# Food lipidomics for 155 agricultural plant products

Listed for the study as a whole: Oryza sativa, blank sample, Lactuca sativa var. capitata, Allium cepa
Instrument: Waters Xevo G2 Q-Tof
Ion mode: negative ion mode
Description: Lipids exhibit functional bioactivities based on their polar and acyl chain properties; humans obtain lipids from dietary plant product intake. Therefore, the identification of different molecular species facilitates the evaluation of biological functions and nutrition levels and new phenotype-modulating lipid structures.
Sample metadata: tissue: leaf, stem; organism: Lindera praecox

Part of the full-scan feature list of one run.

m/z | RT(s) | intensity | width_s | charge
414.345 | 279 | 6.3e2 | 2 | -
524.383 | 279 | 2.5e2 | 3 | -
974.721 | 279 | 1.6e2 | 3 | -
569.470 | 279 | 1.6e2 | 2 | -
844.581 | 279 | 3.8e2 | 2 | -
517.428 | 279 | 3.6e2 | 4 | -
824.554 | 279 | 3.2e2 | 3 | -
1013.761 | 279 | 2.2e2 | 3 | -
821.567 | 280 | 6.4e2 | 4 | -
768.558 | 280 | 5.8e2 | 3 | 1
816.577 | 280 | 4.5e2 | 3 | 1
732.443 | 280 | 1.8e2 | 2 | -
793.537 | 280 | 5.3e2 | 3 | -
673.466 | 280 | 4.5e2 | 5 | -
142.879 | 280 | 1.7e2 | 4 | -
699.490 | 281 | 3.4e2 | 5 | -
933.498 | 281 | 3.1e2 | 5 | -
467.284 | 281 | 2.7e2 | 4 | -
1012.758 | 281 | 2.6e2 | 5 | -
560.472 | 281 | 2.1e2 | 10 | -
825.538 | 281 | 2.0e2 | 3 | -
819.651 | 281 | 8.0e2 | 11 | -
856.563 | 281 | 2.2e2 | 5 | -
869.670 | 282 | 7.8e2 | 9 | 1
299.200 | 282 | 3.8e2 | 16 | -
824.534 | 282 | 2.2e2 | 12 | -
698.479 | 282 | 2.0e2 | 9 | -
934.516 | 282 | 1.9e2 | 4 | -
820.643 | 283 | 5.8e2 | 4 | -
197.807 | 283 | 3.6e2 | 5 | -
1011.523 | 284 | 5.2e2 | 3 | -
109.043 | 284 | 3.2e2 | 5 | -
1001.529 | 284 | 6.6e2 | 3 | -
1019.512 | 284 | 5.7e2 | 5 | -
1015.549 | 284 | 4.6e2 | 7 | -
981.532 | 284 | 4.2e2 | 4 | -
134.894 | 284 | 3.8e2 | 5 | -
993.522 | 285 | 7.4e2 | 5 | -
945.472 | 285 | 4.4e2 | 5 | -
1000.532 | 285 | 4.2e2 | 7 | -
999.523 | 285 | 3.0e2 | 8 | -
448.392 | 285 | 2.6e2 | 6 | -
1576.976 | 285 | 2.0e2 | 4 | -
1017.535 | 286 | 7.8e2 | 5 | -
1021.520 | 286 | 6.7e2 | 4 | -
1009.518 | 286 | 3.2e2 | 7 | -
1025.547 | 286 | 2.9e2 | 6 | -
820.652 | 287 | 4.7e2 | 6 | 1
142.882 | 288 | 2.7e2 | 7 | -
900.672 | 290 | 6.6e2 | 5 | -
898.670 | 290 | 6.2e2 | 6 | -
904.655 | 290 | 6.1e2 | 6 | 1
299.195 | 290 | 3.4e2 | 9 | -
191.019 | 290 | 2.6e2 | 6 | -
913.601 | 291 | 7.4e2 | 7 | -
795.584 | 291 | 1.8e2 | 6 | -
473.389 | 293 | 3.7e2 | 2 | -
865.680 | 293 | 1.9e2 | 15 | -
1488.105 | 293 | 1.6e2 | 6 | -
673.479 | 293 | 5.5e2 | 8 | -
1169.889 | 293 | 2.9e2 | 4 | -
875.660 | 293 | 2.9e2 | 6 | -
569.453 | 293 | 3.1e2 | 2 | -
320.720 | 293 | 2.6e2 | 4 | -
780.596 | 294 | 3.4e2 | 2 | 1
694.448 | 294 | 2.9e2 | 2 | -
734.462 | 294 | 2.1e2 | 3 | -
1018.668 | 294 | 1.9e2 | 4 | -
848.681 | 294 | 4.5e2 | 5 | -
142.879 | 294 | 2.7e2 | 2 | -
674.479 | 294 | 1.8e2 | 4 | -
509.453 | 294 | 7.3e2 | 7 | -
689.506 | 294 | 5.4e2 | 4 | -
805.563 | 294 | 3.6e2 | 2 | -
826.557 | 294 | 3.1e2 | 2 | -
191.016 | 294 | 2.6e2 | 2 | -
987.480 | 294 | 1.7e2 | 3 | -
706.485 | 294 | 5.0e2 | 2 | -
518.424 | 294 | 3.7e2 | 3 | -
697.480 | 295 | 7.3e2 | 15 | -
847.573 | 295 | 6.3e2 | 1 | -
144.883 | 295 | 3.4e2 | 2 | -
816.623 | 295 | 2.6e2 | 2 | -
137.007 | 295 | 1.8e2 | 3 | -
975.723 | 295 | 1.8e2 | 3 | -
841.574 | 295 | 5.0e2 | 3 | -
886.654 | 295 | 3.3e2 | 1 | -
607.364 | 295 | 2.4e2 | 4 | -
928.627 | 295 | 4.1e2 | 2 | -
806.568 | 295 | 2.7e2 | 3 | -
182.837 | 295 | 1.9e2 | 2 | -
195.810 | 295 | 1.9e2 | 2 | -
485.288 | 295 | 1.6e2 | 2 | -
464.456 | 295 | 6.4e2 | 3 | -
780.605 | 295 | 5.3e2 | 4 | -
776.621 | 295 | 4.8e2 | 3 | -
1170.893 | 295 | 2.9e2 | 4 | -
1112.497 | 295 | 1.5e2 | 2 | -
845.604 | 296 | 4.3e2 | 2 | -
670.452 | 296 | 6.7e2 | 6 | -
